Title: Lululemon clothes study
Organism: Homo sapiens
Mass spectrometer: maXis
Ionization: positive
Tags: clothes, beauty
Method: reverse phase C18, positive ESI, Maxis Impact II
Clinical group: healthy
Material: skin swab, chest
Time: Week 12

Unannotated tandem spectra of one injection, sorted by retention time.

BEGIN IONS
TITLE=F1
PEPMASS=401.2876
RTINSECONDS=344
401.288 100
399.219 28
139.116 23
251.143 23
221.175 22
97.100 22
305.178 22
151.120 21
95.085 20
143.104 20
351.184 20
383.246 20
97.062 19
167.112 19
259.150 19
292.231 19
383.338 19
385.278 19
171.080 18
386.295 18
132.057 18
201.166 18
249.156 18
296.152 18
335.262 18
321.149 17
383.279 17
125.132 16
END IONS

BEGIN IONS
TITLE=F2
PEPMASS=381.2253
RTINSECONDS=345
381.225 100
365.224 27
97.104 23
219.096 17
107.085 17
147.113 17
185.096 17
230.056 17
282.194 17
379.337 17
145.108 16
181.116 16
183.115 16
345.202 16
363.244 15
133.087 15
143.111 15
209.093 15
255.164 15
261.180 15
305.132 15
326.168 15
199.141 14
211.131 14
361.216 14
361.277 14
365.331 14
109.100 13
END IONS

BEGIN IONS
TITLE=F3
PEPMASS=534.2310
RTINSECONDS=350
193.072 100
307.119 82
143.104 61
531.376 61
227.133 58
325.176 58
328.091 58
532.374 58
277.181 56
378.181 53
513.422 53
274.185 52
348.229 52
223.100 50
205.106 48
311.226 48
449.333 47
532.299 47
189.116 45
208.066 45
245.139 45
347.223 44
125.095 42
215.192 42
262.110 42
291.162 42
503.337 42
193.090 41
END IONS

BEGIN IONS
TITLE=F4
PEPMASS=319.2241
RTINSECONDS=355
319.222 100
273.190 45
242.154 28
181.156 26
95.048 25
195.142 25
243.100 25
303.274 25
317.178 25
89.060 24
236.174 24
245.220 23
317.213 23
255.157 21
303.181 20
163.112 19
99.078 19
272.197 19
275.195 17
281.094 17
302.221 16
257.197 15
283.151 14
109.104 12
274.218 12
303.299 11
301.225 10
END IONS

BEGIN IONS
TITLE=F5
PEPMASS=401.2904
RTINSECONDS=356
401.291 100
296.292 25
297.295 25
163.071 17
122.111 15
137.100 15
183.112 14
164.985 13
253.157 13
345.194 12
171.105 12
127.037 11
199.135 11
225.153 11
399.256 11
186.069 10
384.317 10
399.411 10
214.127 10
344.240 10
373.198 10
201.132 10
235.201 10
327.233 10
214.147 9
336.214 9
365.242 9
111.079 9
END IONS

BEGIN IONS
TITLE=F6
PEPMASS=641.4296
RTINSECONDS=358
623.432 100
641.429 64
605.414 45
624.428 41
463.282 35
387.240 34
309.190 33
580.318 31
579.419 30
387.180 29
496.310 29
524.327 29
627.432 29
161.132 28
241.170 28
639.365 28
251.181 27
293.190 27
225.114 26
315.171 26
366.142 26
109.101 26
277.211 26
281.050 26
408.303 25
508.322 25
383.084 24
123.082 24
END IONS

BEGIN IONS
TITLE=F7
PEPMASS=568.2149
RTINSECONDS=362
149.060 100
341.103 92
566.422 36
193.087 35
199.180 33
566.347 29
293.207 27
342.118 27
565.233 25
554.332 25
227.121 23
454.350 23
252.151 21
295.152 21
381.344 21
251.159 20
161.120 20
359.269 20
363.254 19
159.116 19
177.094 19
189.086 19
194.064 19
553.366 19
201.147 18
216.202 18
363.190 18
164.070 18
END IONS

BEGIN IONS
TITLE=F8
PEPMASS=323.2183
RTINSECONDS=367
323.218 100
155.107 21
167.143 15
169.160 15
133.115 14
127.075 14
149.124 14
243.210 14
161.140 13
93.070 12
135.117 12
115.077 12
123.075 12
229.193 12
305.272 11
129.079 11
161.094 11
163.151 11
85.108 10
119.085 10
193.103 9
271.174 9
262.840 8
263.965 8
321.231 8
104.928 7
307.261 6
END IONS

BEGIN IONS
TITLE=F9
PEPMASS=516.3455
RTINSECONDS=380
175.098 100
133.084 73
209.116 67
499.360 54
265.158 47
481.347 45
327.252 43
221.113 42
123.046 40
127.156 40
227.127 40
514.363 38
199.129 37
220.167 37
227.102 37
107.067 36
109.099 36
151.118 36
307.171 35
510.764 35
161.155 34
223.206 34
245.140 34
497.343 34
85.036 33
121.070 33
223.099 33
89.061 32
END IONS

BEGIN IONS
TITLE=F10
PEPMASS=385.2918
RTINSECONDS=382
385.291 100
127.073 30
271.160 28
300.147 27
303.163 25
210.173 24
308.002 24
85.064 23
107.064 23
187.016 23
241.184 22
264.042 21
229.072 20
303.240 20
369.222 20
371.219 20
189.163 19
365.307 19
381.173 19
99.084 18
257.207 18
279.200 18
245.064 17
273.180 17
167.063 16
297.187 16
305.233 16
317.171 16
END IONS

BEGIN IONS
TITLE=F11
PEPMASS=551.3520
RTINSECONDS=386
551.356 100
549.335 10
133.088 7
536.403 6
201.144 6
151.108 6
338.243 6
113.133 6
423.250 6
497.750 6
349.201 5
466.252 5
467.251 5
513.345 5
89.060 5
149.131 5
429.282 5
458.779 5
231.048 5
340.117 5
529.268 5
163.145 5
176.075 5
339.231 5
403.193 5
135.102 5
183.110 5
185.131 5
END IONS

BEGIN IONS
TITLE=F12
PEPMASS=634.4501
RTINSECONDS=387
319.226 100
337.233 73
634.448 54
184.075 37
133.082 35
220.137 35
177.115 33
320.231 32
517.299 30
482.911 27
435.317 27
465.818 25
323.118 24
227.179 23
271.114 23
632.377 22
631.379 21
147.067 21
305.251 21
482.198 21
617.361 21
389.259 20
89.057 20
235.149 20
255.160 20
417.237 20
166.099 19
211.124 19
END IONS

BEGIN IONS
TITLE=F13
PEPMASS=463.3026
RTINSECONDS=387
463.303 100
171.121 8
184.118 8
177.112 8
457.245 7
218.209 7
103.056 6
186.135 6
335.211 6
99.121 6
243.156 6
249.215 6
89.060 6
107.077 6
178.113 6
227.051 6
289.212 6
161.059 5
223.143 5
311.219 5
323.232 5
99.048 5
322.173 5
387.305 5
177.165 5
381.250 5
273.187 5
337.149 5
END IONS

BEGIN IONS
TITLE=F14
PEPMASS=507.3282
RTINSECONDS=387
507.327 100
177.111 12
283.171 8
394.226 8
309.087 7
201.124 7
421.212 7
193.075 6
489.344 6
107.071 6
107.087 6
233.077 6
252.144 6
369.276 6
97.101 6
231.139 6
472.383 6
485.326 6
505.324 6
123.101 6
225.114 6
426.366 6
169.087 6
187.109 6
319.201 6
333.211 6
301.304 5
318.232 5
END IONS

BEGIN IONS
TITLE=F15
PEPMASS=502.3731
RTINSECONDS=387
502.369 100
485.347 54
205.123 45
166.097 41
291.233 37
499.364 37
359.203 32
265.124 32
322.241 32
349.272 30
177.112 28
231.145 27
327.291 26
192.105 24
482.391 23
209.113 23
257.223 23
353.120 23
95.083 22
136.051 22
161.099 22
315.262 22
423.304 22
127.149 21
133.084 21
271.169 21
109.099 20
127.064 20
END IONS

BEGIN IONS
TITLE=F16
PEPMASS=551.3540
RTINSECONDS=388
551.356 100
225.150 13
199.096 10
331.163 10
540.350 8
321.056 8
181.193 7
206.063 7
143.104 7
148.127 7
221.144 7
515.308 7
243.151 7
319.228 6
446.320 6
542.890 6
149.129 6
202.168 6
253.145 6
128.151 6
165.054 6
232.130 6
290.171 6
319.192 6
149.103 6
549.344 6
195.120 6
197.055 6
END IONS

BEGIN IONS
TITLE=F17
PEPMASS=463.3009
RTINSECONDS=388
463.302 100
133.087 17
177.115 15
235.128 12
188.105 11
112.137 10
243.132 10
127.144 10
141.166 10
204.140 10
389.268 10
420.306 10
163.113 9
179.121 9
377.189 9
359.205 9
385.306 9
113.135 9
170.091 9
267.171 9
125.138 8
177.091 8
237.111 8
264.162 8
413.301 8
419.221 8
141.093 8
188.137 8
END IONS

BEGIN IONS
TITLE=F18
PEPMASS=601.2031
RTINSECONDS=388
601.206 100
381.093 24
479.167 16
233.079 14
106.055 9
121.062 9
133.088 8
199.110 8
382.098 8
580.372 8
598.693 8
346.146 8
529.292 7
175.149 7
265.151 7
448.325 7
599.358 7
81.035 7
281.268 7
300.251 7
341.291 7
564.411 7
191.105 7
479.200 7
455.301 6
583.424 6
171.119 6
185.128 6
END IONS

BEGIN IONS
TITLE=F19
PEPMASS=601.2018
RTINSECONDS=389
601.205 100
381.094 23
479.165 12
233.080 10
480.170 9
221.140 8
599.361 8
382.095 7
137.096 6
205.158 6
234.082 6
582.418 6
105.069 6
545.450 6
108.054 6
95.044 5
164.081 5
205.089 5
582.480 5
296.204 5
339.241 5
428.174 5
171.134 5
261.110 5
503.365 5
289.151 5
521.300 5
95.083 5
END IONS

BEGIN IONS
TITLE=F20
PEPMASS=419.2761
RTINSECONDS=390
419.277 100
239.150 35
101.076 24
319.228 23
135.082 22
229.134 21
221.081 20
399.272 20
181.177 20
227.142 20
182.082 19
196.986 19
133.087 18
177.163 18
365.323 18
261.186 18
417.323 18
113.133 17
293.138 17
381.314 17
385.220 16
121.060 15
243.061 15
403.286 15
159.131 15
177.111 15
193.120 15
208.123 15
END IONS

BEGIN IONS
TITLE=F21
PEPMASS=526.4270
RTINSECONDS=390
526.430 100
509.404 60
245.139 49
337.273 42
155.107 38
510.406 38
327.198 35
297.257 34
508.373 34
133.086 31
227.129 31
246.143 31
165.126 31
211.132 31
221.136 29
189.111 28
466.331 27
505.346 27
129.054 26
228.139 25
338.279 25
467.348 25
135.117 25
492.346 25
109.061 24
348.168 24
189.133 23
275.199 22
END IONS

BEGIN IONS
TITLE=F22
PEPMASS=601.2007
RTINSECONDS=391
601.204 100
233.080 22
479.168 16
282.160 10
441.252 9
599.447 9
133.085 9
203.138 8
417.209 8
117.089 7
197.173 7
343.254 7
155.110 7
267.174 7
173.132 7
189.018 7
329.131 7
237.126 6
319.218 6
423.275 6
480.167 6
197.117 6
415.226 6
148.083 6
235.128 6
297.239 6
395.180 6
421.115 6
END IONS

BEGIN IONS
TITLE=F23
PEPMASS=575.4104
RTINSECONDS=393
575.413 100
573.396 11
573.469 6
121.099 4
163.074 4
399.252 4
315.290 4
572.459 4
327.208 4
177.123 3
391.187 3
466.399 3
151.074 3
325.215 3
541.372 3
153.095 3
362.230 3
221.138 3
482.312 3
121.055 3
573.211 3
209.115 3
243.125 3
279.171 3
85.102 3
317.138 3
552.372 3
571.972 3
END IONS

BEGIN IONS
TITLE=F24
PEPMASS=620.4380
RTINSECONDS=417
620.442 100
617.445 6
435.319 5
564.384 5
137.061 5
251.084 4
469.321 4
107.088 4
496.344 4
356.234 4
151.148 4
235.098 4
153.130 4
345.261 4
353.836 4
119.085 4
282.268 4
307.193 4
89.038 4
253.156 4
475.246 4
491.432 4
618.416 4
184.130 3
227.139 3
252.142 3
352.223 3
483.303 3
END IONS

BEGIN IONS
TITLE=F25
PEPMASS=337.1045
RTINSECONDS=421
337.102 100
105.071 18
99.042 17
176.069 14
187.149 14
319.240 13
217.139 12
200.080 11
309.219 11
335.203 10
319.181 9
321.173 9
279.263 8
335.155 7
291.172 7
135.886 5
END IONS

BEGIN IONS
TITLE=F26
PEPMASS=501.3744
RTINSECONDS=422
501.377 100
95.046 21
294.680 19
387.184 18
239.142 18
481.198 18
133.088 17
135.112 17
356.331 17
101.056 16
209.156 16
498.333 16
420.237 15
99.044 15
327.215 15
335.240 15
435.307 15
185.126 14
254.137 14
275.153 14
174.128 14
183.164 14
245.083 14
261.131 14
211.129 13
243.172 13
379.294 13
127.109 12
END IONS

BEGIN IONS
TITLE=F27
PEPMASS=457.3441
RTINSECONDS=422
457.350 100
165.164 11
325.262 11
123.119 11
185.136 10
273.181 10
173.138 9
271.137 9
377.252 9
191.176 9
237.148 9
267.155 9
455.299 9
209.127 8
238.140 8
423.319 8
429.749 8
437.333 8
131.084 8
439.351 8
231.102 8
239.149 8
319.221 8
442.324 8
273.214 7
439.309 7
266.124 7
215.026 7
END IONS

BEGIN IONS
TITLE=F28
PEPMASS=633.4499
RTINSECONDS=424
633.455 100
149.134 9
89.059 7
513.247 6
568.407 6
213.027 6
135.080 5
257.086 5
612.493 5
123.115 5
149.098 5
264.233 5
399.276 5
478.324 5
630.425 5
95.087 5
127.064 5
223.102 5
225.046 5
331.230 4
453.374 4
561.345 4
181.078 4
615.402 4
279.121 4
348.216 4
621.427 4
623.921 4
END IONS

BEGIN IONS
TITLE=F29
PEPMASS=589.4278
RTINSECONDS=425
589.428 100
269.170 8
283.181 7
298.173 7
251.108 6
210.061 6
194.114 6
367.308 6
185.133 6
245.176 6
283.265 6
253.037 6
429.323 6
167.109 5
265.166 5
276.124 5
548.872 5
158.978 5
218.206 5
259.123 5
348.264 5
107.084 5
285.185 5
285.283 5
512.285 5
158.090 5
273.220 5
412.705 5
END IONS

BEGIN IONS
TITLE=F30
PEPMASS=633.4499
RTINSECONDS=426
633.452 100
631.407 17
630.792 12
502.327 12
273.098 11
387.250 11
207.101 10
211.124 10
495.676 10
141.093 10
574.417 10
179.068 9
291.213 9
311.212 9
415.290 9
423.192 9
430.371 9
137.096 9
177.107 9
234.136 9
393.257 9
449.286 9
455.342 9
139.139 9
277.108 9
223.161 8
275.205 8
333.171 8
END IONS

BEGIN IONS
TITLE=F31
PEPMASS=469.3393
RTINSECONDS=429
177.113 100
133.086 91
391.350 90
89.059 80
243.154 68
134.093 62
197.230 61
330.310 54
362.206 52
452.357 52
144.078 51
283.189 47
188.105 44
79.050 40
195.124 40
109.063 39
275.179 39
213.039 38
337.285 38
460.338 38
113.130 37
87.042 36
328.242 36
177.094 34
189.045 34
383.330 34
125.130 32
126.134 32
END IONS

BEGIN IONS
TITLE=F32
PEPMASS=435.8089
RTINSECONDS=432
177.086 100
177.115 94
89.061 74
84.974 72
387.294 67
113.063 65
163.159 65
133.094 63
254.147 63
188.110 61
329.196 61
343.203 56
213.118 54
352.197 54
195.141 52
420.327 52
85.108 50
247.242 50
143.088 48
233.087 48
221.145 46
265.257 46
286.280 46
347.225 46
372.233 46
212.023 44
295.265 44
300.231 44
END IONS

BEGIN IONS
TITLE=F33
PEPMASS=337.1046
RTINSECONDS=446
337.102 100
208.972 21
151.108 16
237.188 16
279.118 16
176.078 15
335.164 14
193.158 14
191.185 13
149.032 12
335.262 12
90.885 4
END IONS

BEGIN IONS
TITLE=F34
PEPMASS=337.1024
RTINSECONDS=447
337.105 100
335.309 20
181.126 18
335.203 18
186.983 18
254.986 18
327.104 16
176.075 12
320.285 12
335.393 11
END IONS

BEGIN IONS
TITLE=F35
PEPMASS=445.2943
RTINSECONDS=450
445.292 100
254.137 27
429.295 21
113.132 20
175.096 20
437.243 17
419.224 16
443.317 16
441.172 15
178.988 14
295.265 14
85.106 14
219.128 14
177.107 13
244.955 13
195.123 12
299.295 12
89.057 12
434.289 12
223.143 12
232.127 12
244.216 12
329.192 12
429.336 12
233.068 11
133.082 11
283.238 11
283.188 10
END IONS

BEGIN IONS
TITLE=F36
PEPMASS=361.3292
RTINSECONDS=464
151.097 100
133.085 42
151.164 32
163.100 28
173.010 26
99.110 23
152.099 23
359.250 20
142.136 17
347.310 17
359.213 17
127.143 16
91.062 16
107.067 15
89.062 13
163.186 10
END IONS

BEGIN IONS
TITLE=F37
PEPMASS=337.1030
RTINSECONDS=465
337.104 100
174.998 15
176.072 12
319.185 11
218.865 8
264.256 6
211.133 4
215.771 3
END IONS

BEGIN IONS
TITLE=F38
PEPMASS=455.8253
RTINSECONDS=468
173.154 100
175.132 72
115.113 60
233.176 28
231.201 26
117.092 26
81.031 21
273.109 20
101.095 19
99.083 15
116.076 15
185.139 14
387.142 14
115.082 14
174.156 13
249.219 12
369.271 12
191.160 12
172.066 11
287.076 11
176.143 11
311.223 11
371.239 11
452.840 11
123.113 11
359.171 11
380.952 11
387.263 11
END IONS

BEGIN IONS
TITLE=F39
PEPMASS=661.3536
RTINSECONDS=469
661.357 100
541.405 18
542.412 10
659.487 6
239.090 6
145.110 5
427.325 5
493.327 5
582.459 5
658.204 5
311.255 4
395.271 4
199.093 4
265.100 4
454.346 4
469.351 4
659.438 4
239.251 4
557.393 4
582.403 4
121.069 4
261.058 4
276.115 4
299.979 4
305.175 4
471.363 4
524.397 4
543.390 4
END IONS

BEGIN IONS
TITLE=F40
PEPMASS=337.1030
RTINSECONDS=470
337.104 100
173.154 24
335.181 24
335.254 19
280.173 16
335.207 14
221.119 12
275.163 9
END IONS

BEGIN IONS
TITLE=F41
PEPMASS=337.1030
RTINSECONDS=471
337.105 100
178.076 19
264.194 13
335.221 13
301.194 12
214.171 8
252.021 8
282.772 4
END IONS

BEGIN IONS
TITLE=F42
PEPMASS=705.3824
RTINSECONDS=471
705.382 100
585.433 10
586.432 9
603.447 7
568.377 6
690.043 5
625.498 5
408.380 5
703.505 5
251.171 5
497.381 5
273.078 4
391.215 4
237.074 4
397.118 4
605.452 4
606.474 4
190.906 4
193.119 4
350.192 4
687.445 4
701.352 4
194.200 4
201.098 4
269.170 4
294.184 4
309.125 4
361.280 4
END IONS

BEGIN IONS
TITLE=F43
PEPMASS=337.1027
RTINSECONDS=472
337.107 100
269.098 14
163.113 14
308.915 11
190.032 11
240.923 10
258.858 9
335.218 9
298.298 9
301.215 9
249.036 8
290.171 8
202.870 6
335.183 6
291.156 6
316.154 6
335.258 5
332.921 5
END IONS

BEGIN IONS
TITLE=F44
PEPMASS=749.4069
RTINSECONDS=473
749.410 100
629.456 23
630.459 10
647.466 6
649.481 5
459.219 5
746.602 5
183.077 5
245.111 5
281.254 5
245.142 5
413.297 5
746.528 4
231.145 4
283.175 4
331.175 4
503.346 4
664.956 4
585.441 4
325.118 4
581.394 4
650.416 4
746.969 4
99.094 4
184.067 4
265.163 4
418.903 4
729.422 4
END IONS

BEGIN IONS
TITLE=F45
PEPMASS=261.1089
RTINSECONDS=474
261.109 100
123.106 19
107.085 19
230.888 19
179.106 14
92.041 7
END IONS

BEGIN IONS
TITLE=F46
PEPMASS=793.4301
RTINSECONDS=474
793.437 100
673.475 20
692.511 20
790.515 11
219.987 11
280.841 11
332.979 11
693.512 11
604.539 10
515.383 10
738.882 10
770.436 10
99.046 9
117.088 9
237.105 9
304.132 9
375.205 9
674.468 9
692.468 9
452.734 9
674.477 9
695.380 9
184.890 8
429.221 8
507.381 8
631.260 8
675.491 8
730.370 8
END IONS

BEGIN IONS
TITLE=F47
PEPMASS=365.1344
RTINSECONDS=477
365.139 100
152.153 35
189.007 27
178.903 20
281.144 20
195.123 19
222.956 18
363.179 18
199.152 17
243.101 17
359.416 12
END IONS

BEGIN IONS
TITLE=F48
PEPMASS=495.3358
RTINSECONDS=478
495.339 100
115.112 16
173.155 11
243.178 8
185.133 4
447.298 3
117.091 3
133.082 3
255.156 3
369.260 3
389.242 3
427.304 3
487.321 3
81.032 3
371.245 3
445.786 3
233.176 3
214.158 2
289.238 2
390.262 2
445.313 2
82.026 2
231.198 2
429.275 2
214.127 2
261.112 2
END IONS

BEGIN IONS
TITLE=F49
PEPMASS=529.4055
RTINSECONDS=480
529.404 100
527.366 26
495.378 15
527.394 15
482.907 14
505.936 14
174.161 12
358.337 12
253.182 12
368.148 10
527.195 10
172.078 9
319.234 9
334.813 9
379.285 9
449.397 9
514.293 9
389.208 9
431.294 9
133.085 8
429.278 8
167.068 8
325.043 8
505.847 8
369.249 7
511.060 7
416.253 6
505.327 6
END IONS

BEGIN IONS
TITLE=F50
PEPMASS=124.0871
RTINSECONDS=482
124.087 100
83.053 22
END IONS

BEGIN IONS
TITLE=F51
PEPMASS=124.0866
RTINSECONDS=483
124.086 100
83.812 20
END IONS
